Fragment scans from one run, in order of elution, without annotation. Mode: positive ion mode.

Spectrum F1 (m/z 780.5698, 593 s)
{"mass_to_charge": [81.0307,87.0459,88.0476,117.0933,145.0880,175.1362,200.1271,203.1306,204.1345,229.1480,233.1812,261.1741,341.1986,359.2008,417.2451,475.2962,515.3202,591.3811,649.4224,765.5049,766.5209,777.5749],
 "int": [6.0,100.0,3.6,7.7,11.6,6.7,6.4,25.6,3.6,4.1,5.6,10.4,3.9,3.9,4.9,4.6,3.7,4.3,5.5,6.2,3.4,4.3]}

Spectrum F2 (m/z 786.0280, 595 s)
{"mass_to_charge": [87.0454,88.0485,145.0885,146.0935,175.1363,200.1266,203.1318,226.9566,261.1737,319.2214,341.1998,417.2521,473.2804,475.2970,533.3375,708.4794,756.4983,762.5258,763.0359,783.1950,783.5469,786.0274],
 "int": [33.7,2.2,3.8,2.1,2.6,4.0,7.9,3.5,5.2,1.9,2.6,1.9,2.0,6.1,3.1,2.2,2.0,3.0,3.4,2.7,3.0,100.0]}

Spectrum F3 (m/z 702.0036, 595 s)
{"mass_to_charge": [90.9758,117.0940,157.1249,158.9667,184.0768,226.9552,669.4348,681.4752,698.4636,698.9638,699.4638,699.9608],
 "int": [23.2,17.4,65.4,30.5,57.3,78.1,13.2,17.4,100.0,94.8,38.7,36.2]}

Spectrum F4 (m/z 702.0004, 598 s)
{"mass_to_charge": [99.0826,157.1253,158.9668,175.1322,184.0748,226.9554,264.2715,371.2468,487.3289,675.4565,675.9640,681.9736,698.4597,698.9599,699.4656,699.9707],
 "int": [28.3,70.2,21.8,12.3,36.8,76.0,14.0,13.1,12.3,19.8,15.6,15.3,100.0,80.3,40.9,12.3]}

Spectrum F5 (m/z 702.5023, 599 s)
{"mass_to_charge": [87.0462,99.0832,115.0770,117.0908,157.1254,158.9664,184.0760,215.1651,226.9556,227.9589,233.1778,371.2501,429.2851,429.3492,698.9633,699.4762,699.9609,700.4815],
 "int": [26.6,21.2,17.7,13.3,40.7,19.9,47.3,14.4,100.0,15.6,18.8,17.0,13.1,12.5,82.5,43.8,18.2,14.4]}

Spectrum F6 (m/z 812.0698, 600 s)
{"mass_to_charge": [87.0451,117.0929,145.0895,175.1357,200.1243,203.1321,233.1776,258.1687,261.1746,319.2173,417.2509,591.3746,812.0695],
 "int": [100.0,8.1,14.6,8.8,12.1,46.5,11.5,9.5,20.8,12.2,11.0,10.8,13.5]}

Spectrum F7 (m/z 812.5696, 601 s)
{"mass_to_charge": [87.0454,99.0814,115.0789,117.0935,145.0874,157.1224,175.1380,200.1218,203.1321,226.9531,229.1457,233.1787,261.1716,291.2252,319.2169,341.1955,399.2470,417.2501,533.3465,791.5571,812.5690],
 "int": [100.0,9.8,5.1,10.2,10.5,4.5,11.0,10.6,25.6,4.7,6.5,9.1,11.5,5.8,4.2,7.3,6.9,5.3,6.6,4.0,10.1]}

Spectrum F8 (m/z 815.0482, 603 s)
{"mass_to_charge": [81.0316,87.0452,99.0816,145.0885,200.1244,203.1307,226.9565,229.1436,255.1598,261.1712,319.2135,341.1984,399.2444,417.2502,533.3391,649.4144,707.4586,791.5433,812.0635,812.5707,813.0715,815.0481],
 "int": [3.1,28.6,1.7,5.7,5.5,10.2,1.9,1.8,1.7,1.8,1.6,3.0,1.9,1.9,1.6,2.0,2.0,2.4,3.3,2.2,1.7,100.0]}

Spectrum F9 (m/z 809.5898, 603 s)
{"mass_to_charge": [81.0323,87.0456,117.0924,145.0889,157.1233,175.1344,200.1253,203.1321,229.1453,233.1789,261.1744,319.2156,341.1972,359.2083,417.2490,457.2824,475.2924,649.4197,707.4631,765.5067,791.5486,806.5400],
 "int": [5.1,100.0,16.4,22.6,4.4,10.1,21.0,32.2,7.7,12.6,21.9,6.0,5.9,7.4,9.3,5.7,7.8,5.1,5.0,6.8,5.0,6.2]}

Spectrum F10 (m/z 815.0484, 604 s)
{"mass_to_charge": [87.0451,88.0480,145.0878,200.1239,203.1322,204.1348,226.9579,229.1476,255.1597,261.1720,341.1942,359.2079,399.2389,417.2544,475.2952,533.3370,791.5413,792.0526,812.0654,812.5707,813.0787,815.0490],
 "int": [30.9,2.1,3.7,4.0,12.8,2.7,1.9,2.3,2.0,3.4,2.4,1.8,2.2,2.9,2.0,2.1,2.3,2.0,3.9,4.2,2.8,100.0]}

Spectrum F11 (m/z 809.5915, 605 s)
{"mass_to_charge": [87.0459,88.0490,99.0824,117.0938,145.0875,157.1234,175.1349,197.1140,200.1266,203.1304,229.1451,233.1766,261.1731,319.2178,359.2072,399.2394,417.2515,475.3011,591.3810,649.4248,707.4601,792.0408],
 "int": [100.0,7.3,4.8,23.5,14.0,4.7,6.7,4.2,21.3,32.2,4.6,7.4,11.1,7.2,6.1,6.3,8.6,7.3,7.8,6.9,6.0,6.2]}

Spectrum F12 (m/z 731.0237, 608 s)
{"mass_to_charge": [87.0432,99.0807,108.0863,117.0934,157.1261,158.9667,215.1707,226.9556,320.8629,594.5163,698.4614,698.9502,727.4760,727.9855,728.4899,728.9872,729.5032],
 "int": [17.7,12.6,9.2,7.4,42.5,8.8,10.1,23.1,12.5,25.4,7.9,8.7,62.7,100.0,61.8,22.8,10.2]}

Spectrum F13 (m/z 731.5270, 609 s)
{"mass_to_charge": [87.0461,99.0831,115.0766,117.0912,157.1239,158.9662,175.1363,177.1195,206.1463,215.1636,226.9565,594.5186,698.4506,711.0048,727.9841,728.4866,729.4782],
 "int": [21.9,31.2,30.3,24.6,79.0,18.8,22.2,23.4,13.6,23.1,28.9,44.8,17.2,15.3,100.0,66.8,15.7]}

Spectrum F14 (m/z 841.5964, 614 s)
{"mass_to_charge": [81.0309,87.0455,117.0924,145.0901,157.1272,175.1376,200.1252,203.1306,226.9565,229.1461,233.1784,261.1740,291.2195,313.2083,319.2137,341.1981,417.2513,429.2954,475.2964,707.4498,765.5110,841.5890],
 "int": [4.7,100.0,18.6,9.4,8.5,16.2,21.4,33.1,10.1,15.2,10.1,12.7,6.4,4.6,5.3,7.1,7.1,4.4,6.2,5.0,6.2,25.6]}

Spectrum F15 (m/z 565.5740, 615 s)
{"mass_to_charge": [90.9780,158.9667,163.0004,184.8929,226.9547,281.2982,282.2841,283.2866,299.3106,300.3153,309.3303,310.1670,310.3153,311.3165,312.3163,327.3422,328.3436,562.3395,563.3429,563.3865,565.5723],
 "int": [8.5,20.8,3.1,3.0,25.1,19.5,97.6,29.4,39.0,6.6,18.8,3.1,100.0,20.7,4.1,36.7,6.7,7.2,5.1,4.4,12.2]}

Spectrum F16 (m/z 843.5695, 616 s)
{"mass_to_charge": [81.0321,87.0454,88.0483,99.0825,117.0912,145.0883,157.1257,200.1259,203.1306,204.1335,229.1465,261.1740,319.2172,341.1961,417.2565,475.2925,533.3325,649.4191,841.0955,841.5912,841.9330,843.5709],
 "int": [2.9,31.1,1.9,2.2,2.2,2.6,1.8,4.7,9.0,2.2,4.5,5.6,2.0,1.8,3.3,2.7,2.2,1.9,4.5,5.8,2.4,100.0]}

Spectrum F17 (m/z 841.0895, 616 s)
{"mass_to_charge": [87.0454,99.0837,117.0933,145.0898,157.1275,175.1353,200.1241,203.1315,226.9552,229.1444,233.1758,258.1694,261.1736,319.2177,320.2173,341.1974,417.2489,475.3000,591.3748,765.5005,821.0688,841.0850],
 "int": [100.0,5.9,18.0,16.7,6.6,18.6,16.2,44.6,5.6,16.4,14.1,7.8,23.0,8.4,5.5,6.9,8.9,8.0,6.4,6.5,5.9,15.5]}

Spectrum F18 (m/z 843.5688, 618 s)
{"mass_to_charge": [81.0320,87.0455,88.0496,145.0894,200.1251,203.1312,204.1317,229.1453,233.1772,258.1641,261.1729,287.6840,319.2155,341.1942,417.2565,475.2958,765.5114,823.5537,841.0921,841.5846,841.9200,843.5689],
 "int": [2.8,24.8,1.9,1.8,4.3,9.7,2.0,3.2,1.9,2.1,3.1,1.9,2.4,2.1,2.4,1.6,2.1,2.4,3.7,7.9,3.8,100.0]}

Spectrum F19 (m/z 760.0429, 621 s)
{"mass_to_charge": [80.9480,99.0815,117.0936,157.1252,177.1243,206.1416,215.1677,216.9254,226.9530,429.2863,444.7726,734.0150,739.5242,756.4996,757.0063,757.5071,758.0204,758.5024],
 "int": [10.3,13.3,11.7,61.5,14.4,10.1,23.7,21.2,26.2,11.1,9.6,12.1,11.8,97.3,100.0,56.9,16.0,11.1]}

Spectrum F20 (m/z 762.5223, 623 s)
{"mass_to_charge": [99.0815,115.0775,157.1246,158.9705,175.1334,177.1201,206.1450,215.1691,216.9286,226.9556,371.2431,727.4872,744.1729,744.5140,744.8401,762.5219],
 "int": [8.1,4.0,17.1,4.2,3.4,6.4,7.4,3.2,3.8,9.7,4.7,4.8,3.7,3.1,3.0,100.0]}

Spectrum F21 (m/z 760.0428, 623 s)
{"mass_to_charge": [99.0822,115.0751,117.0944,157.1257,158.1281,175.1373,206.1435,215.1675,216.9227,226.9546,352.7990,352.9072,371.2426,429.2903,756.5080,757.0058,757.5095,758.0207],
 "int": [19.7,16.2,13.3,77.9,9.7,10.5,8.9,17.7,16.7,26.7,8.5,12.1,10.1,9.2,79.5,100.0,52.1,26.7]}

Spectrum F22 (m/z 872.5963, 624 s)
{"mass_to_charge": [81.0329,87.0450,117.0967,145.0883,200.1227,203.1313,226.9556,229.1475,258.1641,283.2668,287.1772,291.2199,309.2839,319.2169,417.2536,475.2880,533.3481,843.5734,849.5812,870.1059,870.6082,872.5904],
 "int": [2.5,31.9,2.1,6.8,6.8,18.1,6.3,7.1,3.1,4.6,2.2,3.2,3.0,2.8,6.1,2.2,2.2,2.2,2.4,9.6,5.0,100.0]}

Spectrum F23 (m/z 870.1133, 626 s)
{"mass_to_charge": [81.0322,87.0453,99.0808,115.0786,117.0936,145.0885,175.1362,200.1262,203.1310,226.9553,229.1475,233.1795,261.1737,287.1930,291.2222,309.2846,319.2204,341.1963,417.2559,867.6361,867.9417,870.1192],
 "int": [7.5,100.0,6.5,6.0,14.7,17.8,18.9,24.0,52.7,20.3,8.3,11.5,30.3,9.6,7.6,10.9,11.9,10.7,14.4,6.6,7.0,24.0]}

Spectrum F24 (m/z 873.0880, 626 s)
{"mass_to_charge": [87.0453,145.0884,157.1264,200.1267,203.1316,226.9568,229.1473,261.1725,287.1878,309.2843,319.2151,341.1985,417.2567,457.2881,475.2989,533.3361,823.5588,843.5700,870.1097,870.6160,871.1163,873.0911],
 "int": [25.5,2.6,1.5,5.3,6.2,2.3,2.9,5.1,1.4,1.4,2.5,2.5,1.6,2.0,1.4,1.9,1.4,2.2,3.3,8.7,4.0,100.0]}

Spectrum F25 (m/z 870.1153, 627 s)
{"mass_to_charge": [87.0456,117.0929,145.0896,157.1282,175.1377,200.1260,203.1316,204.1332,226.9535,229.1474,233.1770,261.1734,262.1804,319.2156,341.2001,359.2091,362.9350,417.2462,475.2964,649.4250,707.4639,870.1129],
 "int": [100.0,22.1,20.9,13.2,10.2,39.2,68.1,7.7,11.8,17.8,10.0,20.9,10.7,14.0,8.2,8.1,9.4,16.1,13.2,8.2,7.9,23.5]}

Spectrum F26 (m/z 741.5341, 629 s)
{"mass_to_charge": [81.0321,87.0445,115.0790,117.0922,145.0918,175.1342,186.1269,200.1260,203.1303,216.9268,226.9565,261.1753,371.2483,389.2576,417.2523,467.3201,505.3502,525.8542,563.3895,621.4272,649.4220,737.5127],
 "int": [13.8,100.0,16.3,30.6,15.7,19.1,20.4,29.0,31.3,21.8,23.5,20.5,13.5,15.4,13.8,19.6,16.5,14.3,13.8,16.3,13.7,21.8]}

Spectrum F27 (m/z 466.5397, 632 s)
{"mass_to_charge": [90.9786,158.9680,184.8890,466.5402],
 "int": [6.0,7.5,5.6,100.0]}

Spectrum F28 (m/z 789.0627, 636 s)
{"mass_to_charge": [87.0457,99.0833,115.0775,117.0897,157.1262,158.1264,177.1199,215.1692,216.9255,226.9563,233.1801,295.1899,353.2350,785.5237,786.0311,786.5226,786.8883,787.0318,787.5336],
 "int": [9.5,16.1,8.5,11.9,53.1,10.5,9.4,14.8,24.5,25.2,9.7,8.1,10.3,100.0,83.1,47.0,8.8,32.0,14.5]}

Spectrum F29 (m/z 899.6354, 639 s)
{"mass_to_charge": [81.0305,87.0450,88.0490,117.0929,145.0876,157.1276,175.1367,200.1260,203.1315,204.1343,216.9256,226.9546,229.1470,233.1814,258.1712,261.1743,287.1885,309.2842,310.2886,417.2491,823.5499,899.6425],
 "int": [7.6,100.0,10.2,11.4,11.0,9.9,9.6,20.4,38.4,6.7,10.1,21.7,7.6,12.3,9.6,19.0,8.7,50.9,7.7,7.6,6.8,30.0]}

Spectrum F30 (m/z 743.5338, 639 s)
{"mass_to_charge": [87.0440,117.0919,157.1236,203.1317,226.9545,313.2055,351.2279,389.2543,409.2734,438.2979,438.8069,447.3037,467.3161,496.8324,505.3376,525.3595,563.3771,621.4207,679.4684,729.5055,737.5121,741.4922],
 "int": [100.0,72.5,46.1,48.7,54.5,44.9,45.8,68.7,45.5,44.1,36.5,51.3,80.3,46.1,42.3,41.7,46.7,45.2,41.7,39.4,46.7,46.7]}

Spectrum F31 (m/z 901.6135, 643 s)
{"mass_to_charge": [87.0456,117.0937,145.0906,158.9638,200.1252,203.1300,226.9558,233.1784,261.1729,283.2765,287.1880,309.2828,310.2884,319.2126,359.2106,417.2565,533.3388,708.4623,899.1281,899.6294,899.9774,901.6104],
 "int": [22.1,4.1,3.9,2.7,6.9,10.7,10.1,2.9,4.1,4.2,2.4,13.1,3.0,2.7,2.4,3.3,2.6,2.8,5.5,14.1,12.0,100.0]}

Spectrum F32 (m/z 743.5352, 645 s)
{"mass_to_charge": [87.0460,117.0907,157.1218,175.1367,186.1256,216.9259,226.9579,229.1420,233.1754,351.2290,380.2552,389.2530,409.2709,438.2950,467.3174,496.3347,505.3410,563.3834,583.4047,621.4246,737.5032,741.4959],
 "int": [100.0,29.8,42.9,59.3,25.0,18.6,20.9,21.4,20.7,21.4,27.1,35.7,19.8,33.9,22.0,35.9,20.9,19.5,20.0,28.9,19.3,40.9]}

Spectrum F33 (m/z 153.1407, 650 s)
{"mass_to_charge": [96.0823,98.0834,125.1083,153.1405],
 "int": [9.6,4.5,10.5,100.0]}

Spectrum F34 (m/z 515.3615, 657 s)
{"mass_to_charge": [90.9784,158.9681,176.0686,226.9557,242.9337,469.3119,470.3201,513.4188,515.3591],
 "int": [10.2,17.6,4.8,5.8,4.9,8.9,4.8,5.1,100.0]}

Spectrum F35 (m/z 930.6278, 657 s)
{"mass_to_charge": [87.0468,145.0864,158.9664,200.1250,203.1321,218.9257,226.9566,309.2823,310.2889,352.8984,905.9651,928.1384,928.6239,928.9783,929.1078,930.6307],
 "int": [20.4,5.1,5.1,5.9,9.4,5.7,24.9,12.1,9.3,7.8,6.0,7.3,10.1,10.9,6.7,100.0]}

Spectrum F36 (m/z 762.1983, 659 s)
{"mass_to_charge": [87.0449,99.0816,117.0917,145.0883,157.1255,158.9644,186.1262,200.1263,203.1332,204.1311,216.9244,218.9235,226.9545,229.1476,233.1752,258.1718,261.1751,352.9039,362.9330,417.2529,475.2926,748.4948],
 "int": [100.0,11.7,37.2,11.7,20.5,21.2,12.0,14.4,15.7,11.9,22.7,16.6,84.2,23.6,12.7,14.6,11.3,11.0,12.8,10.3,10.6,12.7]}

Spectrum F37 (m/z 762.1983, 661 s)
{"mass_to_charge": [81.0339,87.0459,99.0809,117.0922,145.0883,157.1245,158.9660,175.1337,200.1237,203.1312,216.9231,218.9218,226.9532,229.1440,261.1735,341.1969,352.8995,394.2550,399.2406,533.3353,727.9925,744.5102],
 "int": [27.7,54.2,19.0,27.5,21.2,21.8,27.3,19.4,35.6,40.2,40.6,18.7,100.0,18.1,22.1,17.2,34.3,18.0,16.3,19.5,20.4,15.7]}

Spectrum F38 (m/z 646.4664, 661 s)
{"mass_to_charge": [117.0909,157.1260,158.9650,216.9251,226.9610,233.1806,313.2014,341.1965,351.2287,351.7330,380.2548,389.2558,409.2787,409.7724,447.2959,467.3058,496.3361,505.3353,506.3481,563.3802,621.4204,643.4356],
 "int": [92.1,92.1,86.8,75.9,59.6,56.0,68.7,50.0,53.6,54.8,86.8,56.0,69.9,59.6,56.0,69.3,57.2,55.4,62.1,59.6,100.0,77.7]}

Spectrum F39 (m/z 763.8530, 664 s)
{"mass_to_charge": [87.0454,145.0906,158.9646,175.1345,200.1257,203.1316,216.9263,226.9558,233.1776,261.1773,394.2424,417.2491,420.8812,452.2962,475.2933,496.3479,533.3361,539.3556,727.4780,745.2013,748.1798,763.8527],
 "int": [27.8,3.2,6.3,2.9,8.3,12.4,6.2,25.5,3.5,5.6,3.4,5.7,3.1,4.7,3.4,3.4,6.5,4.6,3.8,2.8,2.9,100.0]}

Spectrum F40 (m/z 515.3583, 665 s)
{"mass_to_charge": [158.9682,176.0697,184.8910,226.9542,256.2679,515.3593],
 "int": [11.4,4.4,4.8,8.1,5.1,100.0]}

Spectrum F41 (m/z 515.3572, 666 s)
{"mass_to_charge": [90.9777,158.9661,184.8908,226.9513,515.3608],
 "int": [10.9,9.8,6.1,7.7,100.0]}

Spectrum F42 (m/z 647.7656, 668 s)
{"mass_to_charge": [87.0448,90.9776,158.9650,175.1345,216.9265,226.9549,243.9444,331.2139,389.2512,438.2912,447.2999,611.3984,647.7637],
 "int": [24.2,8.4,15.0,6.6,12.2,18.3,7.0,6.8,6.2,8.2,9.1,7.7,100.0]}

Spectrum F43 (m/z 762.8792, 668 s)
{"mass_to_charge": [87.0443,117.0934,158.9669,175.1331,200.1249,203.1313,216.9255,218.9230,226.9539,258.1692,261.1727,362.9304,365.2267,380.2521,409.2722,423.2702,452.2905,467.3143,475.2988,525.3568,554.3796,727.4823],
 "int": [41.4,20.3,16.8,18.1,23.0,25.1,25.5,17.7,100.0,32.6,16.3,17.1,19.3,13.2,20.1,15.2,16.3,17.0,14.7,22.4,17.4,17.2]}

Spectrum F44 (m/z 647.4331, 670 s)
{"mass_to_charge": [90.9767,158.9665,203.1289,226.9545,438.2923,563.3815,632.4240,647.4340],
 "int": [5.4,11.0,4.0,18.7,5.4,4.4,4.6,100.0]}

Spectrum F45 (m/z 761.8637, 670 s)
{"mass_to_charge": [87.0442,90.9767,99.0796,117.0919,157.1257,158.9650,175.1348,200.1231,203.1322,216.9259,226.9551,233.1760,352.9026,389.2521,409.7750,438.3002,447.2926,467.3084,496.3374,505.3439,525.3650,748.5085],
 "int": [43.9,21.9,19.7,15.4,23.4,25.8,24.7,41.0,40.7,53.7,100.0,15.5,16.6,14.1,20.0,25.8,14.3,17.5,18.2,14.7,18.8,17.1]}

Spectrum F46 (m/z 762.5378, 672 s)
{"mass_to_charge": [81.0321,87.0455,99.0866,117.0961,157.1247,158.9661,175.1369,186.1286,203.1304,216.9240,218.9225,226.9561,229.1441,362.9298,389.2536,409.2749,447.2950,467.3125,467.8233,563.3913,737.5143,748.5022],
 "int": [10.8,32.5,12.1,13.4,15.6,13.1,11.2,17.6,13.8,27.1,11.5,100.0,12.6,16.2,11.8,11.7,20.7,16.1,15.1,14.5,22.0,12.7]}

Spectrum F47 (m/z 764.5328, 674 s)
{"mass_to_charge": [87.0435,117.0940,158.9649,200.1240,203.1302,216.9279,218.9200,226.9545,351.2292,380.2466,389.2592,438.2922,438.7964,447.2926,467.3120,496.3302,505.3379,525.3527,727.9877,762.5211,763.0156,764.5292],
 "int": [10.8,8.8,8.1,6.1,8.0,6.6,6.7,32.0,6.2,6.8,5.9,7.0,8.1,7.6,9.5,8.5,8.6,7.5,8.4,17.7,18.5,100.0]}

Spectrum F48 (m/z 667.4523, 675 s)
{"mass_to_charge": [87.0452,90.9762,99.0816,117.0920,158.9670,175.1347,226.9542,294.9390,352.8366,371.2531,380.2443,389.2590,438.2876,447.2986,467.3137,505.3347,563.3877,621.4213,647.4348,651.7722,667.4568],
 "int": [21.5,9.3,4.4,9.9,25.4,3.2,40.0,4.3,4.0,3.4,8.1,5.7,5.7,6.8,5.9,4.3,4.1,5.6,6.0,3.9,100.0]}

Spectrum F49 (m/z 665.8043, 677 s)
{"mass_to_charge": [87.0460,90.9775,117.0923,158.9660,175.1358,203.1305,226.9541,313.2005,380.2479,409.2697,417.2528,429.2856,438.2897,467.3075,475.2978,496.3324,505.3357,533.3320,563.3777,651.4457,662.4342,663.4721],
 "int": [36.0,19.6,11.5,48.7,9.4,7.2,100.0,9.5,8.2,9.1,9.4,7.9,7.1,6.5,9.4,7.4,7.3,6.7,6.1,10.5,7.7,18.7]}

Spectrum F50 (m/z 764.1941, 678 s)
{"mass_to_charge": [87.0464,157.1229,158.9671,175.1370,203.1299,216.9227,218.9228,226.9536,342.2250,389.2596,409.2702,438.2989,447.2992,467.3141,467.8120,525.3578,583.4103,621.4114,679.4665,727.9765,762.5209,764.1946],
 "int": [13.7,6.7,11.1,7.0,8.1,7.7,7.7,32.2,7.4,8.1,7.5,12.3,8.1,8.4,6.6,7.0,8.6,6.6,7.2,6.9,17.1,100.0]}

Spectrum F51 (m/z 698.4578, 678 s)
{"mass_to_charge": [87.0432,90.9783,158.9653,218.9230,226.9550,294.9397,362.9381,430.9213,675.9585,698.4561],
 "int": [9.0,17.5,30.8,7.6,59.3,7.2,7.1,7.5,5.6,100.0]}

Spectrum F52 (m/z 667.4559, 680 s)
{"mass_to_charge": [87.0447,90.9780,117.0927,158.9660,175.1356,203.1305,226.9529,313.2029,380.2480,389.2547,394.2520,447.2962,505.3438,533.3359,563.3774,621.4220,646.4137,651.4435,651.7820,652.1161,652.4481,667.4554],
 "int": [14.8,4.1,5.4,18.1,2.9,8.6,27.7,3.1,4.3,4.5,3.7,5.1,5.4,4.8,3.3,6.4,2.9,3.8,5.3,4.9,3.7,100.0]}

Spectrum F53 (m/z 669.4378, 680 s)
{"mass_to_charge": [87.0442,90.9784,158.9660,203.1323,226.9548,380.2516,438.3016,447.3000,563.3837,651.7686,652.1130,666.7784,667.1130,667.2708,667.4579,667.7935,667.9006,669.4387],
 "int": [4.1,7.2,10.6,3.9,17.9,2.7,2.2,2.2,2.6,4.0,3.3,53.6,70.0,2.1,100.0,97.0,2.0,25.4]}

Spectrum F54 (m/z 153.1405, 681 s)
{"mass_to_charge": [96.0829,98.0854,111.0915,125.1088,153.1411],
 "int": [11.0,2.6,5.5,6.9,100.0]}

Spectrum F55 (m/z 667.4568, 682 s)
{"mass_to_charge": [87.0446,90.9775,117.0940,158.9662,175.1308,226.9535,229.1473,342.2222,371.2463,380.2513,389.2574,417.2484,438.2932,447.3002,467.3158,467.8184,533.3296,563.3779,621.4095,651.4529,651.7759,667.4553],
 "int": [14.7,4.1,3.5,16.3,2.7,31.1,2.4,2.9,2.9,3.9,3.7,3.7,5.1,5.0,2.9,3.9,2.6,3.2,3.1,2.9,4.6,100.0]}

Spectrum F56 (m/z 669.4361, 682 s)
{"mass_to_charge": [87.0448,90.9773,145.0868,158.9656,226.9546,294.9411,380.2474,438.2924,447.2930,467.8194,496.8337,651.4371,651.7833,652.1150,666.7772,667.1111,667.4559,667.6666,667.7927,669.4341],
 "int": [4.1,5.5,2.1,10.3,26.2,2.5,2.9,3.6,2.2,3.0,2.1,3.1,2.6,2.5,65.5,68.8,91.9,2.0,100.0,22.3]}

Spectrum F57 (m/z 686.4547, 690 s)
{"mass_to_charge": [81.0337,87.0453,158.9668,175.1341,203.1335,216.9227,481.3117,545.3766,667.4585,670.7871,671.1210,671.4540,683.4544,686.4529],
 "int": [3.1,12.0,6.1,4.3,3.9,4.3,3.5,3.4,4.0,4.3,4.1,3.6,7.1,100.0]}

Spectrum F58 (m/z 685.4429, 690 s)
{"mass_to_charge": [87.0449,90.9807,107.9680,117.0919,203.1286,226.9520,243.9503,394.2470,417.2513,670.7777,682.4636,683.4525,685.4400],
 "int": [20.8,4.6,5.9,4.5,7.2,14.3,4.9,4.7,4.9,4.9,5.8,12.1,100.0]}

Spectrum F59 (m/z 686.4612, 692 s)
{"mass_to_charge": [87.0460,117.0932,158.9674,175.1354,200.1275,203.1321,216.9285,226.9539,258.1702,341.2025,417.2561,475.2889,510.3301,533.3407,539.3646,649.4154,671.1271,671.4587,683.4431,683.9442,684.4611,686.4595],
 "int": [13.2,4.2,4.6,4.6,2.1,2.9,2.2,5.6,2.4,2.0,2.6,3.0,2.7,2.3,1.9,2.1,3.3,2.2,5.3,2.1,2.5,100.0]}

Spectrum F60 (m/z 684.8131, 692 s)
{"mass_to_charge": [87.0451,117.0911,158.9664,175.1341,200.1221,203.1314,226.9524,243.9447,261.1746,371.2410,409.2730,417.2520,649.4268,670.7961,671.1326,671.4600,679.4641],
 "int": [100.0,25.7,17.4,20.3,16.1,23.5,38.3,16.8,13.6,21.6,18.8,38.3,14.6,20.3,18.8,14.1,13.3]}

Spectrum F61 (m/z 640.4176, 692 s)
{"mass_to_charge": [87.0452,132.9895,226.9519,282.2823,283.2659,298.9768,640.4153],
 "int": [11.6,6.0,6.3,5.4,6.0,8.5,100.0]}

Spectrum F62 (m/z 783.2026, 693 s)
{"mass_to_charge": [87.0450,157.1252,158.9678,200.1237,203.1285,226.9529,229.1448,261.1743,287.1851,306.8874,417.2482,533.3370,539.3486,650.4232,764.1803,764.5317,767.5331,767.8507,768.1950,779.5164,781.5233,783.2002],
 "int": [24.1,3.3,3.4,6.7,8.9,14.4,4.1,3.3,4.2,5.2,8.2,4.3,3.6,2.9,3.5,3.1,3.1,4.9,3.7,2.9,3.2,100.0]}

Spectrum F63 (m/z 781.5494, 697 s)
{"mass_to_charge": [81.0326,87.0446,117.0921,158.9650,200.1240,203.1293,218.9197,226.9548,229.1450,313.2003,352.8975,417.2466,475.2984,533.3438,568.3715,763.8422,765.5033,767.5266,778.4993,779.0083,779.5179],
 "int": [16.6,100.0,29.8,14.8,29.3,55.0,15.9,41.1,31.4,13.4,17.1,21.5,15.0,19.0,13.8,15.2,16.2,17.3,16.9,20.5,34.9]}

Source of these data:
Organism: Mus musculus
Mass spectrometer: maXis
Study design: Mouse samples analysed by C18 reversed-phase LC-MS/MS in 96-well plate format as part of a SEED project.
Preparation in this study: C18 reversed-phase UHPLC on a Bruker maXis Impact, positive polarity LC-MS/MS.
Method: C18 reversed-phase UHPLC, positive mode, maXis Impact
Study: SEED - select analysis files
Repository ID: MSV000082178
